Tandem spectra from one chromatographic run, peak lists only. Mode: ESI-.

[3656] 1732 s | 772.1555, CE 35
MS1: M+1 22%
411.0991(6)|609.2242(18)|645.2662(29)|686.3553(8)
694.3548(6)|702.2150(7)|704.3841(10)|720.3096(36)
738.3089(67)|756.2009(100)

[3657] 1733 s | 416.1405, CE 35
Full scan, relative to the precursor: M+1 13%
243.0958(25)|253.9655(23)|257.0342(24)|272.1271(61)
301.2505(47)|369.3083(18)|370.1643(100)|372.2513(45)
380.3581(43)|398.2278(87)

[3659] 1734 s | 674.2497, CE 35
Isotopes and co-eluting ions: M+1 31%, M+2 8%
341.2818(23)|380.3241(100)|389.3326(44)|509.0834(57)
551.1382(47)|588.3195(32)|590.1820(12)|630.1737(33)
643.4483(32)|644.6279(15)

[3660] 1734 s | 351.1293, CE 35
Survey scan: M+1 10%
127.0216(10)|129.0300(3)|171.1324(26)|189.0378(100)
231.0689(10)|261.1214(25)|291.1646(93)|305.0450(7)
307.0816(8)|333.3120(3)

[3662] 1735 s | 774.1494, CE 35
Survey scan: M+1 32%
575.1184(10)|609.3283(13)|645.2582(36)|676.3334(11)
686.4357(10)|694.3069(9)|704.5140(14)|720.3094(47)
738.3308(83)|756.1734(100)

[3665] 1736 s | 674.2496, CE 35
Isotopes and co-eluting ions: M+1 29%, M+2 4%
369.4305(31)|380.1758(100)|509.2245(89)|511.0187(22)
551.1213(28)|576.2984(21)|587.0595(51)|612.4474(39)
630.4257(87)|637.9834(26)

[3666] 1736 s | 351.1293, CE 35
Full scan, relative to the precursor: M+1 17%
127.1199(11)|160.8763(3)|171.0027(28)|189.0822(100)
231.1020(13)|261.0626(27)|291.1614(83)|304.9934(10)
307.0999(7)|333.2941(5)

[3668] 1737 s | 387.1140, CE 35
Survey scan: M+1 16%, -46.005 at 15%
341.2471(100)|368.8413(3)

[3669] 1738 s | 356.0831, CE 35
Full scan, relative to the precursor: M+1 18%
221.2373(5)|240.0160(4)|249.0256(94)|292.1856(25)
292.8473(100)|296.0181(6)|310.0731(11)|312.1389(29)
313.2940(8)|338.1710(10)

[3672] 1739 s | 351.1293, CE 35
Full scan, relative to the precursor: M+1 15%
127.0298(15)|171.0420(36)|189.0903(100)|231.0944(11)
261.1312(28)|291.1975(88)|305.1606(4)|307.0640(5)
321.3034(2)|333.1565(4)

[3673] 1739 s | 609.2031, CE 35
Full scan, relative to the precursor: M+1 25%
271.0717(26)|299.2036(30)|308.2011(40)|315.0447(100)
432.3832(38)|517.4536(24)|519.9116(59)|565.2621(32)
590.7383(38)|591.4821(24)

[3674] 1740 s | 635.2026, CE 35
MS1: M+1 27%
292.9488(7)|341.1937(100)|405.2841(7)|457.1902(5)
459.3059(3)|473.1716(5)|487.1443(3)|589.6211(5)
591.2891(14)|611.9073(6)

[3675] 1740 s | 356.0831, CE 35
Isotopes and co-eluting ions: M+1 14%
190.9303(3)|222.9177(3)|248.9784(81)|260.2464(3)
264.3219(3)|292.7176(100)|293.3563(4)|310.0174(10)
312.2403(7)|338.2410(8)

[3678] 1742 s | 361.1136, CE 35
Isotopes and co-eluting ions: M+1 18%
153.0166(28)|155.0820(2)|161.1265(20)|199.1533(5)
206.8801(12)|237.0890(4)|315.0067(100)|317.0448(12)
342.1904(4)|343.2890(5)

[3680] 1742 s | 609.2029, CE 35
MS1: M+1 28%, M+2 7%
179.9888(60)|308.0367(77)|385.0092(50)|503.2410(55)
521.4035(58)|523.1147(92)|547.4139(99)|564.5760(45)
565.3728(100)|591.3878(100)

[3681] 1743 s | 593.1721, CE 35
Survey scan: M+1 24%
413.1736(100)|431.2790(30)|509.1342(7)|547.3353(8)
549.4186(14)|557.3593(6)|566.5023(6)|571.5074(13)
574.3310(10)|575.3236(27)

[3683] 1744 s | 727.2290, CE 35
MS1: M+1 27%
433.1913(100)|709.2037(7)

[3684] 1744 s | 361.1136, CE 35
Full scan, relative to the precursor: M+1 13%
153.0109(48)|160.9992(34)|199.0361(5)|207.0748(14)
275.1698(11)|301.1948(8)|314.9521(100)|316.9874(19)
325.1667(6)|343.2028(12)

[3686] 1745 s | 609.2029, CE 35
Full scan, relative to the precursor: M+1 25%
271.1294(77)|272.9973(18)|315.0833(96)|396.3239(18)
475.3345(28)|497.3487(18)|523.0923(34)|564.7927(29)
565.5659(42)|591.1312(100)

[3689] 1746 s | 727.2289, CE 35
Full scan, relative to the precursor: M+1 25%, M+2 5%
301.1891(2)|433.1843(100)|709.1776(6)

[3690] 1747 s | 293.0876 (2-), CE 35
126.9198(18)|137.9815(47)|184.0209(48)|207.1898(20)
211.0374(40)|249.0662(27)|251.2764(40)|261.0524(36)
265.0850(61)|275.1808(100)

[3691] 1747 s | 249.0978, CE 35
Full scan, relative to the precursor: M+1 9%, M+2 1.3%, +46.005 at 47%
131.9669(19)|159.0068(21)|161.0862(8)|185.2215(9)
186.8891(11)|191.0292(14)|202.9462(20)|206.2462(8)
231.1047(100)|233.0692(14)

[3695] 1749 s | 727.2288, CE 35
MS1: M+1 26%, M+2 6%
301.1987(3)|433.1630(100)|709.3151(9)

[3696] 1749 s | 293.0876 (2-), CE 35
101.1592(45)|108.9298(36)|130.9216(31)|146.8813(49)
225.9783(73)|233.0965(42)|247.1578(89)|249.1502(60)
275.0308(100)|277.9140(34)

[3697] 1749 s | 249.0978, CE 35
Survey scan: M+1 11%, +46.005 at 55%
148.1842(13)|158.9079(8)|173.1071(8)|203.0134(78)
205.0454(67)|207.0509(9)|215.1172(18)|216.9770(13)
221.1644(11)|231.1352(100)

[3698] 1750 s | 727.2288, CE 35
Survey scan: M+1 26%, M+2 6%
301.1794(2)|433.2115(100)|434.3078(20)|709.2668(25)
710.2996(11)

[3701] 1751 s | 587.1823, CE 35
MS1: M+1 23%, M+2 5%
248.9503(100)|351.0081(28)|385.1965(13)|439.3344(10)
440.9107(10)|505.1723(13)|541.4521(26)|543.3719(73)
551.2233(14)|562.6572(22)

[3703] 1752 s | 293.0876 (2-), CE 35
138.0689(48)|164.8676(23)|191.1452(22)|225.1534(63)
231.1043(33)|233.0584(26)|249.0999(100)|250.0328(33)
252.1493(61)|275.2397(83)

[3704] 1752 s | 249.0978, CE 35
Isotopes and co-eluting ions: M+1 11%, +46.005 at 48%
128.8858(12)|147.1595(7)|155.1601(14)|164.9579(57)
174.9466(19)|203.0548(100)|204.9097(73)|216.7952(51)
230.1904(8)|231.1142(46)

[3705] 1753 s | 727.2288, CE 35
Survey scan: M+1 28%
321.1931(4)|387.0450(8)|433.1971(100)|434.1429(49)
552.4010(3)|623.2128(6)|624.3866(5)|684.4051(6)
709.1295(52)|710.1776(30)

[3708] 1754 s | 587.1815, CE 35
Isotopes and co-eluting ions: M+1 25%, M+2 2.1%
248.9504(32)|257.2003(35)|292.8152(98)|351.1647(68)
379.2952(84)|471.2765(34)|513.2756(58)|541.0668(34)
543.3859(100)|569.2721(86)

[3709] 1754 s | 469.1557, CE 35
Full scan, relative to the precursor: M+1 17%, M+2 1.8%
145.0455(36)|160.9603(2)|217.1813(7)|247.0741(29)
307.1792(100)|341.2787(4)|423.2396(3)|425.3975(3)
433.2886(45)

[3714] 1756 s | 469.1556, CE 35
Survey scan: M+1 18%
144.9947(36)|217.0431(5)|247.0656(35)|307.0664(100)
341.1642(7)|425.2376(3)|433.2097(31)|451.3019(3)

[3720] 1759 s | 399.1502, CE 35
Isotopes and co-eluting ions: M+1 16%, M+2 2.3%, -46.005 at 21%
353.2927(100)

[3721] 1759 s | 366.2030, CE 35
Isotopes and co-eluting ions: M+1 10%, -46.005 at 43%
159.9932(100)|204.0704(52)|320.2798(6)|322.2996(4)
344.7728(5)|348.2011(2)

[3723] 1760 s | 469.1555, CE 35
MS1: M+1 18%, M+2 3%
145.0170(34)|161.0586(4)|216.9388(6)|247.1003(24)
289.2009(2)|307.1632(100)|341.2491(10)|423.2935(2)
433.3110(17)|451.2025(5)

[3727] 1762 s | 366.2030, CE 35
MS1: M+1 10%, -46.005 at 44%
160.0428(100)|204.0856(49)|322.1689(2)

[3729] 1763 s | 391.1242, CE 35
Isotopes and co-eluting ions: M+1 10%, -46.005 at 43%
267.2682(3)|268.1842(5)|273.1285(3)|301.2341(3)
317.1475(3)|345.1677(100)|347.2329(8)|353.1818(4)
361.0997(7)|373.0906(6)

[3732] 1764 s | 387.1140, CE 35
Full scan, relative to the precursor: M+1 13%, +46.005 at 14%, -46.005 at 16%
341.1644(100)|369.3971(3)

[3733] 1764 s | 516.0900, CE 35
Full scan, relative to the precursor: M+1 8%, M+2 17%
227.0314(8)|228.1454(2)|292.2175(2)|351.0947(3)
353.1664(7)|375.0822(84)|376.1337(100)|377.1776(5)
426.2268(3)|434.1521(4)

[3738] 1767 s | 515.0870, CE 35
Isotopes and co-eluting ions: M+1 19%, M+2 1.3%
226.9813(10)|228.0560(2)|241.8838(3)|243.1272(3)
301.1642(2)|353.2438(3)|375.2009(84)|376.1281(100)
377.1567(5)|426.1414(6)

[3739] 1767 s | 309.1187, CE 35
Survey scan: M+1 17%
100.9561(36)|113.0064(35)|118.8539(64)|127.9431(25)
130.8254(21)|142.9839(21)|147.0392(100)|178.9863(18)
263.2216(21)|291.1448(22)

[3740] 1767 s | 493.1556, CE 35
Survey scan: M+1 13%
272.1983(3)|285.0689(100)|325.2386(3)|395.2621(3)
411.5008(4)|430.1187(7)|446.8976(96)|457.2806(6)
474.2956(4)|475.1783(6)

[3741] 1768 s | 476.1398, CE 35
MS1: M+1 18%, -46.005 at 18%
162.9374(7)|180.9848(24)|223.1660(7)|308.2399(10)
343.2187(30)|430.1049(100)|431.4601(8)|432.2718(8)
457.3568(15)|458.1450(6)

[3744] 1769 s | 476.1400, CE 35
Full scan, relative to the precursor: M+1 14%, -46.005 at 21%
162.9964(19)|181.0666(69)|218.1964(8)|308.1672(11)
343.1830(71)|344.1364(16)|430.2281(100)|431.1826(13)
457.2616(12)|458.2699(20)

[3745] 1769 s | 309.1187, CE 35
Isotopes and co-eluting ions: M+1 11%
101.0108(94)|112.9606(83)|118.9052(100)|130.9720(42)
142.9591(66)|147.0244(77)|178.9817(42)|181.0593(46)
264.9646(25)|291.1276(37)

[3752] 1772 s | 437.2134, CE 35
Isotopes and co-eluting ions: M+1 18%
218.0759(100)

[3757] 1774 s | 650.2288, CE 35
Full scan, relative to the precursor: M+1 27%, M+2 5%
218.1015(19)|430.0519(3)|431.1906(100)

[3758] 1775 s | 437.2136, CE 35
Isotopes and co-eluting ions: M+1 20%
218.0518(100)

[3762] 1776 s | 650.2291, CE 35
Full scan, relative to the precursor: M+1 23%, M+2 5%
218.1420(21)|431.1821(100)

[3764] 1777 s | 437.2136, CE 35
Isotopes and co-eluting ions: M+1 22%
218.0866(100)|391.3602(2)|393.2079(3)|419.3683(3)

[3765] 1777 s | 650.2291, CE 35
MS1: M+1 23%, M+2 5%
218.1276(18)|219.1438(10)|431.1885(90)|432.2786(100)

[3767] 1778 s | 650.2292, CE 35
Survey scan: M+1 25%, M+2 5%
218.1111(16)|431.2118(100)

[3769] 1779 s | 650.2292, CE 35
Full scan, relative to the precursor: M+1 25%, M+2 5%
218.0923(20)|219.0547(9)|431.2473(65)|432.2164(100)
633.5660(5)

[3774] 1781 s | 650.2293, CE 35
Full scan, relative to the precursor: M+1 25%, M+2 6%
218.1183(17)|219.1592(9)|431.2121(63)|432.2578(100)
633.1558(2)

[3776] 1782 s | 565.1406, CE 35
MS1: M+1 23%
323.2034(61)|355.0087(28)|357.1217(100)|418.7931(14)
467.3685(16)|503.3006(36)|518.2559(43)|533.7877(13)
545.0997(21)|547.3456(46)

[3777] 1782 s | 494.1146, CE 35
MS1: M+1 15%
214.9082(2)|272.1685(6)|285.2244(3)|431.2733(100)
446.7883(5)|447.8505(4)|450.1046(2)

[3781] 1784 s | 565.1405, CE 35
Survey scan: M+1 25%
323.1563(87)|357.2736(100)|431.0907(73)|431.7191(40)
433.3397(25)|493.3742(23)|521.1225(36)|545.2081(56)
546.7356(26)|547.3919(41)

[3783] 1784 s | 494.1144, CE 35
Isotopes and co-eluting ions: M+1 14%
274.0702(4)|285.2357(26)|406.3317(3)|429.4650(4)
431.2422(100)|446.4772(6)|447.1502(17)|448.0302(4)
475.2983(4)|476.3280(5)

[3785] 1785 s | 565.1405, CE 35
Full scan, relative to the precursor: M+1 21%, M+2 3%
195.0979(43)|323.1381(100)|357.3832(47)|409.0286(28)
431.3084(51)|455.1884(40)|493.2231(34)|535.6185(30)
545.0598(25)|547.3540(42)

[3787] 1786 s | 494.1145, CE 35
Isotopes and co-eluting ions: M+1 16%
272.3289(3)|274.1361(7)|285.1031(14)|286.0603(3)
431.2419(100)|446.9082(14)|447.7983(8)|449.6962(3)
457.6696(2)|475.2259(3)

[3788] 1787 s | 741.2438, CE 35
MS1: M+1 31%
309.1932(100)|433.7185(3)|484.2772(2)|552.3462(4)
607.2822(2)|697.5080(5)|723.0596(4)

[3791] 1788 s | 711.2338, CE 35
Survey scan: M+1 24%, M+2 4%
279.1777(100)|431.2148(89)

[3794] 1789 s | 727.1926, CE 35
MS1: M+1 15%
302.8737(3)|321.0507(6)|387.0580(6)|405.2029(3)
432.2684(2)|623.1840(9)|685.1292(4)|696.4061(2)
709.1961(100)

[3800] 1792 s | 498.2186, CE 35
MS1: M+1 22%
159.9493(8)|218.0859(16)|279.2082(100)

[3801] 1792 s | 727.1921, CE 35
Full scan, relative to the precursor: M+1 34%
321.1099(4)|386.9698(8)|405.0935(6)|581.2768(3)
623.2808(13)|696.4883(2)|709.2410(100)

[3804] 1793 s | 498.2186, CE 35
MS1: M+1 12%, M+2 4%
159.9368(4)|218.1620(16)|279.1379(100)

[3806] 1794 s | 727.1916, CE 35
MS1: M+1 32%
303.0839(3)|321.1469(5)|345.0330(2)|387.0361(7)
405.0790(3)|623.2516(12)|685.2169(2)|709.2662(100)

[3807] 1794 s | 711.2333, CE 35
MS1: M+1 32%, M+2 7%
279.2234(100)|431.2574(63)|491.0417(5)|492.2052(3)
576.8131(2)|578.4181(8)|579.3286(5)|579.9479(2)
665.3336(2)|667.2034(6)

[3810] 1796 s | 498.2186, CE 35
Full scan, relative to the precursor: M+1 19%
218.1534(13)|279.1842(100)|355.1902(3)|479.2293(2)

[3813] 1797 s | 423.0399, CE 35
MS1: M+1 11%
177.0275(2)|220.9897(2)|260.9936(100)|297.1396(2)
335.0937(33)|341.2302(15)|351.1720(5)|379.1534(22)

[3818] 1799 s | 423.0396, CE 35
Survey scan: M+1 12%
177.0148(2)|179.0822(3)|261.0093(100)|335.1071(19)
341.1794(13)|351.2388(4)|379.0807(19)

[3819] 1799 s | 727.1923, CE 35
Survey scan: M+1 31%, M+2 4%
303.0899(4)|321.0709(10)|345.1254(2)|387.1635(6)
405.0838(8)|581.1630(4)|623.1943(9)|624.3305(5)
709.2332(100)|710.1978(41)

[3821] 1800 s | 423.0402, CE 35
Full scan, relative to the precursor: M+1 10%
177.1562(2)|179.1039(4)|220.9418(4)|260.9803(100)
297.1727(3)|335.1771(16)|341.1766(14)|351.1449(5)
379.0980(24)|404.9475(2)

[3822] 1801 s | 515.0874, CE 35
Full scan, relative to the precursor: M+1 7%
227.0846(4)|375.1186(100)|469.0906(3)

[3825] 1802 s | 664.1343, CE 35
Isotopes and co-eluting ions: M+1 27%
232.0927(100)|285.3537(8)|518.1953(10)|543.9595(12)
592.3428(19)|593.6941(10)|617.3859(10)|620.3246(24)
645.5947(19)|646.2615(25)

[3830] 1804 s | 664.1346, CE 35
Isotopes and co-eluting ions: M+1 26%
232.0803(100)|308.3010(10)|424.0588(4)|461.3038(4)
534.4976(3)|574.1674(19)|576.0679(4)|593.7974(5)
617.7885(3)|620.2358(15)

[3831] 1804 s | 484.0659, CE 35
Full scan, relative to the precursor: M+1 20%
198.0772(9)|240.2457(7)|284.1699(6)|370.2026(34)
404.2309(18)|414.1642(84)|440.2039(100)|448.1297(6)
465.4998(14)|466.1916(15)

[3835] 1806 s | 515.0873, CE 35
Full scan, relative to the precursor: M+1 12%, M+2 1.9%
226.9728(4)|375.1377(100)|425.2310(2)

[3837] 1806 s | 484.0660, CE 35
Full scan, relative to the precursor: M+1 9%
196.9998(6)|198.0948(9)|352.2955(7)|370.1642(38)
396.1746(7)|404.2133(13)|414.2303(70)|422.1772(6)
440.1500(100)|466.1746(14)

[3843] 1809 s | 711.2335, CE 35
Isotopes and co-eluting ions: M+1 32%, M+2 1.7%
279.1270(100)|280.1953(47)|379.9203(2)|431.1614(41)
432.3186(41)|694.5913(4)

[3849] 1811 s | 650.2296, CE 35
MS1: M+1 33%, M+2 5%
218.1679(18)|431.2047(100)|632.1795(4)

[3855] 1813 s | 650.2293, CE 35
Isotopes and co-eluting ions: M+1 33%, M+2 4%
218.1210(15)|431.1644(100)|474.1804(3)|483.9562(2)
554.1478(3)|632.4097(8)

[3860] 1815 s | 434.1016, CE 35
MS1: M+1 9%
150.0143(8)|167.9541(30)|168.9834(11)|239.0993(11)
257.1836(22)|283.0800(9)|301.1011(100)|302.1002(16)
415.1676(61)|416.2591(14)

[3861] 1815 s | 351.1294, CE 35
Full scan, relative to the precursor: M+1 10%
127.0548(3)|170.9200(4)|189.0861(94)|231.0828(13)
261.1160(29)|291.1892(100)|332.9942(3)

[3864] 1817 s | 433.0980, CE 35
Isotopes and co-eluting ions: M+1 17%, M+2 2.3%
150.0175(7)|168.0355(31)|169.0533(14)|239.1460(12)
257.0576(22)|283.1245(9)|301.1235(100)|302.0708(24)
415.1936(61)|416.2527(25)

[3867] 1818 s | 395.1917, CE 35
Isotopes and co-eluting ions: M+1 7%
135.1456(3)|215.0830(3)|243.1085(5)|295.0872(2)
334.8188(2)|349.2898(100)|377.2121(2)

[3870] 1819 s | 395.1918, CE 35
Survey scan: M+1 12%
231.2016(2)|233.2506(2)|335.3783(2)|349.2567(100)
351.2502(2)

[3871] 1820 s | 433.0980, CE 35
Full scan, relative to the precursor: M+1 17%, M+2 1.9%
149.9482(7)|167.9877(28)|168.9581(10)|239.0684(14)
257.0755(21)|283.1518(9)|301.1111(100)|302.2058(14)
415.1693(64)|416.2813(13)

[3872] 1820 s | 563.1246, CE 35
355.1964(29)|428.2883(2)|431.3505(5)|516.7896(9)
519.2281(100)|545.3943(3)

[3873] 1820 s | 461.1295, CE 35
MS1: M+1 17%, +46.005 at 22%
151.9805(15)|166.9853(100)|208.9808(5)|279.2903(4)
297.1647(4)|329.1638(25)|402.2109(7)|403.2222(65)
417.2032(11)|443.1723(25)

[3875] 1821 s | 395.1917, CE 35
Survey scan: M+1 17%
215.1301(2)|349.2708(100)|377.3081(3)

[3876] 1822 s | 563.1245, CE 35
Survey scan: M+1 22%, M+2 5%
355.1150(31)|516.9211(4)|519.3094(100)|545.0408(3)

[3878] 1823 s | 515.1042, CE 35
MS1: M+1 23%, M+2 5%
177.0444(72)|292.1265(3)|293.1996(4)|337.1365(4)
339.0861(100)|351.2227(9)|352.2692(7)|353.2483(4)
375.1997(51)|469.3504(4)

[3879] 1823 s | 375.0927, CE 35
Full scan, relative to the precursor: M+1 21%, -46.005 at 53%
151.0850(4)|212.9069(6)|289.0630(4)|315.2673(3)
329.2460(100)|331.0183(8)|339.1722(10)|345.2390(6)
356.2563(5)|357.2779(10)

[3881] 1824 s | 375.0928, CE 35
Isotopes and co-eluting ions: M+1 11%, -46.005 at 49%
166.9992(2)|242.8505(4)|315.1290(5)|329.1349(100)
331.1055(2)|357.2127(3)

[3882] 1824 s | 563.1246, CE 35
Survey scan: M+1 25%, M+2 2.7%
355.1642(18)|516.7241(4)|519.2039(100)|545.2870(2)

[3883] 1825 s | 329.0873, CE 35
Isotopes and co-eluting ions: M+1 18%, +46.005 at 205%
152.0083(2)|166.9467(100)

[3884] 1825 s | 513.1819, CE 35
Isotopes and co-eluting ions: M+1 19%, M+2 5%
189.1251(13)|231.2126(2)|261.0554(6)|291.1611(25)
351.1588(100)|375.2117(14)|495.2917(2)

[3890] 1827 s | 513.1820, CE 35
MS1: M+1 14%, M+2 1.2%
189.1270(13)|261.1098(4)|291.1695(19)|351.1744(100)
375.1855(8)

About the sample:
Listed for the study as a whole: Petroselinum crispum, blank sample
Mass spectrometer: LTQ-FT (Thermo Fisher Scientific)
Run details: cultivar: Paramount; tissue: root; treatment: cultivation shelf grown, 34S labeled; organism: Petroselinum crispum
Title: LC-MS analysis of parsley
